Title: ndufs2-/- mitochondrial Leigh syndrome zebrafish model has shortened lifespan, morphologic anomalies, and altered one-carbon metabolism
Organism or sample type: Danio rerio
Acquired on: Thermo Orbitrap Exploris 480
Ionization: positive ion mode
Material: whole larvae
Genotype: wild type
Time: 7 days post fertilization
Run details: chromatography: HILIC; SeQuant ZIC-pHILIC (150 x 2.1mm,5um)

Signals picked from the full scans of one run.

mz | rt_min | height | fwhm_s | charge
125.108 | 0.71 | 9.0e4 | 13 | -
86.097 | 0.74 | 2.3e5 | 14 | -
228.233 | 0.74 | 1.1e5 | 13 | -
190.108 | 0.74 | 9.4e4 | 13 | -
185.165 | 0.76 | 3.8e5 | 17 | -
279.094 | 0.76 | 2.0e5 | 14 | 1
116.071 | 0.76 | 2.0e5 | 14 | -
230.248 | 0.76 | 1.4e5 | 13 | -
139.123 | 0.76 | 1.1e5 | 13 | -
166.087 | 0.76 | 1.0e5 | 13 | -
127.123 | 0.76 | 9.1e4 | 13 | -
97.040 | 0.76 | 8.9e4 | 13 | -
275.278 | 0.76 | 7.5e4 | 13 | -
884.545 | 0.79 | 7.9e5 | 6 | -
104.071 | 0.79 | 5.8e5 | 19 | -
114.092 | 0.79 | 2.9e5 | 16 | -
131.163 | 0.79 | 2.4e5 | 16 | -
176.092 | 0.79 | 2.2e5 | 16 | -
184.145 | 0.79 | 1.7e5 | 14 | -
675.262 | 0.81 | 1.3e6 | 9 | -
577.520 | 0.81 | 1.2e6 | 6 | -
625.541 | 0.81 | 1.0e6 | 10 | 1
581.243 | 0.81 | 9.6e5 | 11 | -
972.483 | 0.81 | 9.6e5 | 6 | -
471.106 | 0.81 | 9.3e5 | 7 | -
679.364 | 0.81 | 3.7e5 | 7 | -
659.288 | 0.83 | 1.2e6 | 9 | -
308.044 | 0.83 | 1.2e6 | 7 | -
660.578 | 0.83 | 9.4e5 | 11 | 1
589.328 | 0.83 | 7.6e5 | 10 | -
621.311 | 0.83 | 6.7e5 | 7 | -
684.203 | 0.83 | 5.7e5 | 16 | -
525.181 | 0.83 | 3.9e5 | 7 | -
633.429 | 0.86 | 1.0e6 | 7 | -
387.311 | 0.86 | 9.6e5 | 17 | -
458.421 | 0.86 | 9.5e5 | 10 | -
536.166 | 0.86 | 8.4e5 | 9 | -
678.479 | 0.86 | 8.3e5 | 10 | -
430.390 | 0.86 | 7.9e5 | 10 | -
119.085 | 0.86 | 6.6e5 | 16 | -
806.540 | 0.86 | 6.3e5 | 23 | -
548.301 | 0.86 | 5.7e5 | 9 | -
397.202 | 0.86 | 5.1e5 | 11 | -
656.531 | 0.86 | 4.9e5 | 9 | -
653.572 | 0.86 | 4.9e5 | 11 | -
516.356 | 0.86 | 4.7e5 | 13 | -
531.362 | 0.86 | 4.1e5 | 16 | -
520.509 | 0.86 | 3.3e5 | 6 | -
854.628 | 0.88 | 1.1e6 | 21 | -
663.454 | 0.88 | 1.1e6 | 13 | 1
313.274 | 0.88 | 1.1e6 | 10 | -
484.385 | 0.88 | 9.7e5 | 11 | -
572.438 | 0.88 | 9.3e5 | 10 | -
616.464 | 0.88 | 8.3e5 | 9 | -
772.615 | 0.88 | 8.1e5 | 7 | -
634.453 | 0.88 | 7.9e5 | 10 | -
819.574 | 0.88 | 7.8e5 | 24 | -
684.563 | 0.88 | 7.7e5 | 10 | -
728.589 | 0.88 | 7.6e5 | 10 | -
528.412 | 0.88 | 7.6e5 | 10 | -
590.427 | 0.88 | 7.5e5 | 10 | -
542.427 | 0.88 | 7.5e5 | 13 | -
692.443 | 0.88 | 7.1e5 | 14 | -
706.474 | 0.88 | 6.8e5 | 14 | -
760.556 | 0.88 | 6.7e5 | 21 | -
722.506 | 0.88 | 6.2e5 | 9 | -
640.536 | 0.88 | 6.2e5 | 9 | -
582.396 | 0.88 | 5.9e5 | 13 | -
660.490 | 0.88 | 5.8e5 | 14 | -
810.508 | 0.88 | 5.7e5 | 26 | -
596.510 | 0.88 | 5.7e5 | 10 | -
410.348 | 0.88 | 5.7e5 | 14 | -
390.322 | 0.88 | 5.5e5 | 17 | -
505.390 | 0.88 | 4.9e5 | 11 | -
860.668 | 0.88 | 4.8e5 | 9 | -
791.636 | 0.88 | 4.8e5 | 16 | -
721.507 | 0.88 | 4.7e5 | 11 | -
274.275 | 0.88 | 4.6e5 | 22 | -
527.404 | 0.88 | 4.6e5 | 7 | -
816.643 | 0.88 | 4.6e5 | 19 | -
589.402 | 0.88 | 4.4e5 | 10 | -
226.192 | 0.88 | 4.2e5 | 24 | -
691.471 | 0.88 | 4.1e5 | 10 | -
571.430 | 0.88 | 4.1e5 | 13 | -
445.247 | 0.88 | 4.0e5 | 16 | -
630.479 | 0.88 | 3.9e5 | 9 | -
426.343 | 0.88 | 3.9e5 | 17 | -
778.576 | 0.90 | 1.3e6 | 24 | 1
119.086 | 0.90 | 1.2e6 | 14 | -
826.539 | 0.90 | 1.2e6 | 20 | 1
92.734 | 0.90 | 1.2e6 | 10 | -
872.581 | 0.90 | 1.0e6 | 21 | 1
844.526 | 0.90 | 1.0e6 | 20 | 1
812.619 | 0.90 | 9.3e5 | 21 | -
135.081 | 0.90 | 8.6e5 | 16 | -
97.619 | 0.90 | 7.1e5 | 10 | -
677.455 | 0.90 | 7.0e5 | 14 | -
498.401 | 0.90 | 7.0e5 | 10 | -
440.359 | 0.90 | 6.9e5 | 14 | -
396.333 | 0.90 | 6.8e5 | 14 | -
586.453 | 0.90 | 6.6e5 | 11 | -
560.365 | 0.90 | 6.4e5 | 27 | -
816.555 | 0.90 | 6.4e5 | 17 | -
721.482 | 0.90 | 6.0e5 | 13 | 1
803.541 | 0.90 | 5.8e5 | 14 | -
798.602 | 0.90 | 5.7e5 | 19 | -
846.566 | 0.90 | 5.6e5 | 19 | -
754.539 | 0.90 | 5.5e5 | 23 | -
92.510 | 0.90 | 5.1e5 | 21 | -
352.306 | 0.90 | 5.0e5 | 16 | -
847.569 | 0.90 | 5.0e5 | 14 | -
454.374 | 0.90 | 4.9e5 | 14 | -
546.401 | 0.90 | 4.9e5 | 9 | -
906.601 | 0.90 | 4.6e5 | 24 | -
752.501 | 0.90 | 4.6e5 | 17 | -
509.349 | 0.90 | 4.1e5 | 10 | -
685.204 | 0.90 | 3.9e5 | 11 | -
858.565 | 0.90 | 3.8e5 | 14 | -
700.573 | 0.90 | 3.8e5 | 26 | -
373.295 | 0.90 | 3.7e5 | 14 | -
480.328 | 0.90 | 3.4e5 | 10 | -
904.694 | 0.90 | 3.1e5 | 10 | -
828.613 | 0.93 | 1.4e6 | 14 | 1
86.729 | 0.93 | 1.1e6 | 21 | -
779.542 | 0.93 | 1.0e6 | 23 | -
848.618 | 0.93 | 9.7e5 | 19 | 1
604.391 | 0.93 | 9.0e5 | 13 | -
694.459 | 0.93 | 8.7e5 | 13 | -
860.618 | 0.93 | 8.4e5 | 16 | 1
708.475 | 0.93 | 7.8e5 | 14 | -
648.417 | 0.93 | 7.5e5 | 9 | -
89.730 | 0.93 | 7.4e5 | 23 | -
752.560 | 0.93 | 7.2e5 | 29 | -
86.953 | 0.93 | 7.2e5 | 20 | -
89.843 | 0.93 | 6.4e5 | 20 | -
796.527 | 0.93 | 6.3e5 | 14 | -
388.197 | 0.93 | 6.1e5 | 14 | -
771.574 | 0.93 | 6.0e5 | 21 | -
650.432 | 0.93 | 6.0e5 | 21 | -
620.422 | 0.93 | 6.0e5 | 17 | -
738.485 | 0.93 | 5.7e5 | 17 | -
677.203 | 0.93 | 5.7e5 | 7 | -
575.388 | 0.93 | 5.5e5 | 14 | -
549.417 | 0.93 | 5.5e5 | 16 | -
422.286 | 0.93 | 5.4e5 | 10 | -
226.776 | 0.93 | 5.4e5 | 52 | -
89.842 | 0.93 | 5.2e5 | 20 | -
882.592 | 0.93 | 5.2e5 | 11 | -
495.333 | 0.93 | 5.0e5 | 11 | -
652.441 | 0.93 | 4.9e5 | 10 | -
524.355 | 0.93 | 4.8e5 | 33 | -
558.422 | 0.93 | 4.7e5 | 17 | -
514.396 | 0.93 | 4.7e5 | 13 | -
92.846 | 0.93 | 4.6e5 | 17 | -
88.066 | 0.93 | 4.6e5 | 17 | -
802.633 | 0.93 | 4.5e5 | 24 | -
327.254 | 0.93 | 4.3e5 | 14 | -
704.521 | 0.93 | 4.3e5 | 23 | -
876.540 | 0.93 | 4.1e5 | 7 | -
87.625 | 0.93 | 4.1e5 | 17 | -
86.840 | 0.93 | 4.0e5 | 19 | -
870.565 | 0.93 | 4.0e5 | 11 | -
741.527 | 0.93 | 4.0e5 | 21 | -
382.317 | 0.93 | 3.7e5 | 11 | -
663.439 | 0.93 | 3.0e5 | 11 | -
790.539 | 0.95 | 1.4e6 | 24 | -
798.542 | 0.95 | 1.3e6 | 23 | 1
730.539 | 0.95 | 1.2e6 | 20 | 1
400.379 | 0.95 | 1.2e6 | 20 | -
855.631 | 0.95 | 1.0e6 | 14 | -
767.543 | 0.95 | 9.8e5 | 10 | -
800.581 | 0.95 | 8.6e5 | 21 | 1
863.636 | 0.95 | 8.1e5 | 23 | -
876.613 | 0.95 | 8.0e5 | 17 | -
898.597 | 0.95 | 7.9e5 | 19 | 1
814.633 | 0.95 | 7.8e5 | 24 | 1
704.560 | 0.95 | 7.1e5 | 24 | -
802.537 | 0.95 | 6.9e5 | 17 | -
796.623 | 0.95 | 5.8e5 | 19 | -
664.448 | 0.95 | 5.4e5 | 23 | -
750.535 | 0.95 | 5.1e5 | 29 | -
651.435 | 0.95 | 5.1e5 | 16 | -
1018.728 | 0.95 | 5.1e5 | 20 | -
636.399 | 0.95 | 5.0e5 | 19 | -
827.600 | 0.95 | 4.9e5 | 17 | -
451.307 | 0.95 | 4.5e5 | 11 | -
444.299 | 0.95 | 4.4e5 | 11 | -
723.516 | 0.95 | 4.1e5 | 30 | -
568.381 | 0.95 | 4.1e5 | 13 | -
560.383 | 0.95 | 4.0e5 | 10 | -
195.123 | 0.95 | 3.8e5 | 24 | -
760.609 | 0.98 | 1.0e6 | 11 | -
89.619 | 0.98 | 1.0e6 | 14 | -
607.410 | 0.98 | 4.7e5 | 13 | -
473.320 | 0.98 | 4.4e5 | 14 | -
882.519 | 0.98 | 3.6e5 | 23 | -
417.219 | 1.00 | 1.2e6 | 9 | -
387.181 | 1.00 | 5.6e5 | 20 | -
297.134 | 1.00 | 5.2e5 | 21 | -
751.547 | 1.02 | 7.5e5 | 29 | -
690.544 | 1.02 | 7.4e5 | 23 | -
812.523 | 1.02 | 7.4e5 | 20 | -
791.542 | 1.02 | 6.9e5 | 23 | -
797.590 | 1.02 | 6.2e5 | 24 | -
245.186 | 1.02 | 5.3e5 | 17 | -
724.470 | 1.02 | 4.9e5 | 13 | -
475.272 | 1.02 | 4.6e5 | 10 | -
716.560 | 1.02 | 4.2e5 | 20 | -
718.539 | 1.05 | 1.4e6 | 31 | 1
158.154 | 1.05 | 1.3e6 | 16 | -
504.338 | 1.05 | 9.6e5 | 20 | -
92.734 | 1.05 | 9.1e5 | 14 | -
736.529 | 1.05 | 8.2e5 | 30 | -
562.380 | 1.05 | 8.2e5 | 17 | -
84.286 | 1.05 | 7.6e5 | 22 | -
606.406 | 1.05 | 7.4e5 | 21 | -
769.558 | 1.05 | 7.3e5 | 27 | -
81.619 | 1.05 | 7.2e5 | 22 | -
518.354 | 1.05 | 6.8e5 | 16 | -
516.338 | 1.05 | 6.7e5 | 23 | -
776.608 | 1.05 | 6.2e5 | 24 | -
742.539 | 1.05 | 6.1e5 | 26 | -
81.395 | 1.05 | 6.0e5 | 20 | -
761.566 | 1.05 | 5.9e5 | 14 | -
710.503 | 1.05 | 5.8e5 | 21 | -
636.417 | 1.05 | 5.8e5 | 22 | -
472.312 | 1.05 | 5.2e5 | 23 | -
777.620 | 1.05 | 4.7e5 | 19 | -
737.580 | 1.05 | 4.2e5 | 20 | -
725.532 | 1.05 | 4.0e5 | 27 | -
782.511 | 1.05 | 3.4e5 | 16 | -
816.624 | 1.05 | 3.3e5 | 14 | -
474.328 | 1.07 | 5.9e5 | 20 | -
680.443 | 1.07 | 4.8e5 | 23 | -
349.274 | 1.07 | 4.7e5 | 24 | -
157.170 | 1.07 | 4.2e5 | 174 | -
372.223 | 1.07 | 3.4e5 | 6 | -
504.302 | 1.07 | 2.8e5 | 6 | -
430.302 | 1.09 | 3.7e5 | 11 | -
746.534 | 1.09 | 3.5e5 | 23 | -
705.591 | 1.12 | 1.4e6 | 20 | 1
768.555 | 1.12 | 1.4e6 | 31 | -
713.560 | 1.12 | 1.4e6 | 21 | 1
750.544 | 1.12 | 1.4e6 | 31 | -
652.412 | 1.12 | 1.3e6 | 23 | 1
745.558 | 1.12 | 1.2e6 | 24 | -
819.643 | 1.12 | 1.2e6 | 22 | -
625.519 | 1.12 | 1.2e6 | 21 | 1
865.627 | 1.12 | 1.1e6 | 27 | -
826.597 | 1.12 | 1.1e6 | 19 | -
548.365 | 1.12 | 1.0e6 | 13 | -
838.562 | 1.12 | 8.7e5 | 16 | 1
696.438 | 1.12 | 8.3e5 | 20 | 1
808.513 | 1.12 | 8.2e5 | 21 | -
738.508 | 1.12 | 8.2e5 | 29 | 1
623.504 | 1.12 | 7.4e5 | 29 | 1
738.544 | 1.12 | 6.8e5 | 19 | -
790.634 | 1.12 | 6.5e5 | 24 | -
716.523 | 1.12 | 6.5e5 | 26 | 1
810.529 | 1.12 | 6.3e5 | 21 | -
811.669 | 1.12 | 6.0e5 | 9 | -
578.375 | 1.12 | 6.0e5 | 24 | -
214.180 | 1.12 | 5.6e5 | 17 | -
682.481 | 1.12 | 5.1e5 | 16 | -
902.577 | 1.12 | 5.0e5 | 21 | -
277.180 | 1.12 | 4.6e5 | 24 | -
717.591 | 1.12 | 4.3e5 | 19 | -
838.608 | 1.12 | 4.2e5 | 20 | -
740.464 | 1.12 | 4.1e5 | 16 | -
928.593 | 1.12 | 3.8e5 | 20 | -
774.544 | 1.12 | 3.4e5 | 37 | -
416.250 | 1.12 | 3.0e5 | 14 | -
824.581 | 1.12 | 2.9e5 | 14 | -
814.597 | 1.12 | 2.8e5 | 13 | -
692.523 | 1.12 | 2.6e5 | 10 | -
675.544 | 1.14 | 1.2e6 | 23 | 1
477.311 | 1.14 | 1.2e6 | 19 | -
689.560 | 1.14 | 1.0e6 | 21 | 1
904.593 | 1.14 | 9.3e5 | 19 | 1
740.523 | 1.14 | 9.0e5 | 30 | -
770.571 | 1.14 | 8.6e5 | 30 | -
813.685 | 1.14 | 8.3e5 | 26 | 1
722.513 | 1.14 | 8.2e5 | 31 | -
592.391 | 1.14 | 8.1e5 | 20 | -
794.560 | 1.14 | 7.8e5 | 31 | -
680.465 | 1.14 | 7.2e5 | 23 | -
473.346 | 1.14 | 6.9e5 | 7 | -
456.405 | 1.14 | 6.9e5 | 24 | -
724.528 | 1.14 | 6.5e5 | 32 | -
416.286 | 1.14 | 6.2e5 | 17 | -
401.342 | 1.14 | 6.0e5 | 20 | -
743.598 | 1.14 | 4.9e5 | 20 | -
731.607 | 1.14 | 4.9e5 | 24 | -
887.566 | 1.14 | 4.8e5 | 20 | -
892.655 | 1.14 | 4.6e5 | 20 | -
599.504 | 1.14 | 4.2e5 | 27 | -
737.532 | 1.14 | 4.0e5 | 14 | -
785.654 | 1.14 | 3.4e5 | 13 | -
762.529 | 1.14 | 2.7e5 | 22 | -
472.343 | 1.17 | 1.3e6 | 20 | -
490.323 | 1.17 | 7.6e5 | 20 | -
460.312 | 1.17 | 6.8e5 | 17 | -
606.450 | 1.17 | 5.3e5 | 19 | -
251.186 | 1.17 | 4.2e5 | 16 | -
165.113 | 1.17 | 4.2e5 | 17 | -
622.401 | 1.17 | 4.1e5 | 14 | -
461.338 | 1.17 | 3.1e5 | 24 | -
666.427 | 1.17 | 2.7e5 | 9 | -
426.358 | 1.19 | 1.1e6 | 29 | -
402.270 | 1.19 | 7.5e5 | 16 | -
446.297 | 1.19 | 7.0e5 | 16 | -
372.260 | 1.19 | 4.4e5 | 16 | -
217.155 | 1.22 | 8.4e5 | 19 | -
446.327 | 1.22 | 4.4e5 | 23 | -
598.387 | 1.22 | 4.4e5 | 20 | -
541.262 | 1.22 | 4.3e5 | 13 | -
164.074 | 1.22 | 4.2e5 | 10 | -
90.091 | 1.22 | 2.9e5 | 12 | -
578.419 | 1.22 | 2.8e5 | 6 | -
722.589 | 1.24 | 1.0e6 | 22 | -
415.254 | 1.24 | 8.2e5 | 17 | -
596.372 | 1.24 | 6.3e5 | 20 | -
358.244 | 1.24 | 6.0e5 | 16 | -
812.544 | 1.24 | 5.6e5 | 20 | -
454.390 | 1.24 | 5.2e5 | 19 | -
88.112 | 1.24 | 4.3e5 | 43 | -
441.369 | 1.26 | 6.2e5 | 20 | -
178.123 | 1.26 | 4.3e5 | 27 | -
226.192 | 1.26 | 3.3e5 | 20 | -
212.176 | 1.26 | 3.0e5 | 14 | -
719.570 | 1.26 | 2.2e5 | 10 | -
544.340 | 1.29 | 1.4e6 | 34 | -
580.434 | 1.29 | 1.0e6 | 20 | 1
760.567 | 1.29 | 7.8e5 | 12 | -
132.066 | 1.29 | 7.5e5 | 361 | -
409.184 | 1.29 | 6.9e5 | 13 | -
429.377 | 1.29 | 6.9e5 | 26 | -
172.133 | 1.29 | 6.7e5 | 12 | -
576.367 | 1.29 | 6.2e5 | 27 | -
558.349 | 1.29 | 5.9e5 | 23 | -
459.281 | 1.29 | 5.8e5 | 17 | -
453.210 | 1.29 | 5.8e5 | 16 | -
424.343 | 1.29 | 5.3e5 | 32 | -
415.354 | 1.29 | 5.3e5 | 24 | -
253.165 | 1.29 | 5.1e5 | 7 | -
314.218 | 1.29 | 4.8e5 | 16 | -
349.184 | 1.29 | 4.3e5 | 10 | -
393.210 | 1.29 | 3.9e5 | 7 | -
572.372 | 1.29 | 3.9e5 | 24 | -
688.528 | 1.29 | 3.4e5 | 20 | -
809.516 | 1.29 | 3.4e5 | 16 | -
212.165 | 1.29 | 3.1e5 | 9 | -
464.387 | 1.29 | 3.0e5 | 10 | -
230.140 | 1.29 | 2.7e5 | 17 | -
562.351 | 1.31 | 1.4e6 | 26 | 1
548.372 | 1.31 | 1.3e6 | 26 | -
546.355 | 1.31 | 1.1e6 | 24 | 1
1063.674 | 1.31 | 9.4e5 | 16 | 1
548.335 | 1.31 | 9.2e5 | 34 | 1
383.331 | 1.31 | 8.6e5 | 23 | -
443.385 | 1.31 | 7.9e5 | 24 | -
1047.737 | 1.31 | 7.8e5 | 16 | 1
562.328 | 1.31 | 7.5e5 | 16 | -
365.158 | 1.31 | 7.5e5 | 10 | -
124.087 | 1.31 | 6.9e5 | 26 | -
436.379 | 1.31 | 6.8e5 | 20 | -
554.325 | 1.31 | 6.3e5 | 13 | -
514.323 | 1.31 | 5.8e5 | 21 | -
556.341 | 1.31 | 4.8e5 | 23 | -
602.375 | 1.31 | 4.3e5 | 16 | -
171.132 | 1.31 | 3.5e5 | 29 | -
321.132 | 1.33 | 6.1e5 | 9 | -
608.465 | 1.33 | 5.7e5 | 20 | -
427.362 | 1.33 | 3.1e5 | 19 | -
334.177 | 1.33 | 2.8e5 | 7 | -
478.329 | 1.36 | 6.9e5 | 13 | -
305.158 | 1.36 | 5.0e5 | 13 | -
230.248 | 1.38 | 6.0e5 | 29 | -
535.300 | 1.38 | 4.1e5 | 21 | -
582.425 | 1.38 | 3.5e5 | 16 | -
500.307 | 1.38 | 3.3e5 | 20 | -
261.131 | 1.41 | 8.6e5 | 10 | -
86.097 | 1.41 | 6.7e5 | 26 | -
277.105 | 1.41 | 5.5e5 | 7 | -
339.253 | 1.41 | 4.4e5 | 20 | -
433.307 | 1.41 | 3.9e5 | 17 | -
370.296 | 1.41 | 3.8e5 | 21 | -
272.259 | 1.41 | 3.4e5 | 11 | -
136.112 | 1.41 | 3.3e5 | 31 | -
233.150 | 1.43 | 1.3e6 | 13 | -
274.177 | 1.43 | 3.8e5 | 24 | -
519.326 | 1.45 | 7.9e5 | 23 | -
1017.690 | 1.45 | 6.4e5 | 19 | 1
536.372 | 1.45 | 5.5e5 | 26 | -
961.663 | 1.45 | 5.4e5 | 19 | -
545.344 | 1.45 | 5.1e5 | 31 | -
1003.675 | 1.45 | 4.5e5 | 13 | -
371.327 | 1.45 | 4.3e5 | 27 | -
426.271 | 1.45 | 4.1e5 | 13 | -
492.346 | 1.45 | 3.9e5 | 17 | -
